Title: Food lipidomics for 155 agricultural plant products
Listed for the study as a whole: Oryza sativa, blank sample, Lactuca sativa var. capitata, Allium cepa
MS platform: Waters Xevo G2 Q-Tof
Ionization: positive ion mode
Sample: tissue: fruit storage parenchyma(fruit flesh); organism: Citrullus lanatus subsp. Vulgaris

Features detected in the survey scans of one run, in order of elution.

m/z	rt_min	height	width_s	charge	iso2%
193.134	12.23	3.3e2	1	-	-
301.216	12.24	6.7e2	4	-	-
450.363	12.24	4.2e2	3	-	-
171.149	12.26	7.3e2	3	-	-
450.351	12.26	4.8e2	7	-	-
156.137	12.27	4.9e2	5	-	-
170.157	12.27	3.4e2	2	-	-
392.285	12.27	6.1e2	5	-	-
156.140	12.27	4.1e2	4	-	-
151.121	12.28	5.2e2	2	-	-
195.131	12.28	3.2e2	2	-	-
183.151	12.29	9.6e2	14	-	-
165.141	12.30	3.0e2	1	-	-
111.094	12.30	3.8e2	4	-	-
450.361	12.30	3.3e2	6	-	-
301.221	12.30	3.1e2	3	-	-
392.278	12.31	3.6e2	2	-	-
129.063	12.31	3.2e2	2	-	-
165.133	12.31	4.0e2	3	-	-
171.134	12.32	4.4e2	2	-	-
141.098	12.32	4.2e2	2	-	-
301.210	12.32	2.9e2	2	-	-
190.958	12.32	1.1e3	8	-	-
137.109	12.32	4.2e2	2	-	-
427.376	12.33	6.8e2	10	-	-
207.163	12.33	3.4e2	4	-	-
155.107	12.33	3.0e2	1	-	-
279.156	12.34	5.8e2	2	-	-
128.105	12.34	9.7e2	2	-	-
226.188	12.34	3.4e2	2	-	-
392.288	12.34	6.4e2	3	-	-
197.161	12.34	3.0e2	3	-	-
188.954	12.35	1.0e3	2	-	-
114.092	12.35	3.6e2	7	-	-
199.171	12.35	3.6e2	2	-	-
181.127	12.35	3.3e2	2	-	-
279.161	12.36	4.6e2	2	-	-
207.158	12.37	3.0e2	1	-	-
690.515	12.38	3.7e2	2	-	-
287.201	12.39	3.6e2	1	-	-
